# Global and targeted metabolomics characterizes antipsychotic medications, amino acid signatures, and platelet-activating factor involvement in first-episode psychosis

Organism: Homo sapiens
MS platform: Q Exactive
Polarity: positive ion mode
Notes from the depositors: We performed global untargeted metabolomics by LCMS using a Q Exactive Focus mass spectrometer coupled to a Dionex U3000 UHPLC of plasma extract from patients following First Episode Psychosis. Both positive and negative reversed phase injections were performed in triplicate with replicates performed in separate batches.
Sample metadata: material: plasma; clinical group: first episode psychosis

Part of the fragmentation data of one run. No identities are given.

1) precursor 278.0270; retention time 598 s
56.965	100
250.005	43
231.995	40
255.011	9
73.991	6
273.022	4
236.072	3
219.246	2
213.984	2
232.998	2
152.018	2

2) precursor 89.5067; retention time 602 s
56.965	100
55.935	36
57.935	14
72.937	9

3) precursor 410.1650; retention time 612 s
410.165	100
56.965	52
343.195	41
86.096	36
71.073	12
98.984	8
103.095	6
123.041	6
106.982	5
177.228	5
191.992	5

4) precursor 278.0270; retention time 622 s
56.965	100
231.995	43
250.006	39
255.011	11
236.071	8
273.023	4
73.991	3
51.023	3
101.933	3
268.015	2
91.926	2
213.984	2

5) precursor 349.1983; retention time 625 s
349.198	100
291.157	10
253.149	8
61.059	6
54.076	5

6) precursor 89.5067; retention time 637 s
56.965	100
55.935	44
72.937	27
57.935	26
71.941	8

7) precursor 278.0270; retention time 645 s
56.965	100
250.006	37
231.995	34
255.011	7
236.071	4
73.991	4
273.021	2
74.975	2

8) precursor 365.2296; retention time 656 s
365.230	100
184.073	20
91.926	8
91.921	7
189.917	5
175.818	5
332.891	4
76.907	4

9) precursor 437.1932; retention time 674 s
437.193	100
193.083	13
56.965	11
91.923	10
135.035	8
86.096	8
164.143	7
158.936	7
123.042	6
61.094	6

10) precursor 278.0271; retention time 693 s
56.965	100
250.006	44
231.995	31
255.010	8
236.072	4
73.991	4
273.020	3
91.921	3
157.858	2
265.816	2

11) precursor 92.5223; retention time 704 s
59.931	100
52.019	63
61.928	18
60.958	8
62.929	6
51.023	4

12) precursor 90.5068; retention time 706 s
56.965	100
57.935	64
59.931	21
55.935	19
72.937	5
60.921	4
53.038	3
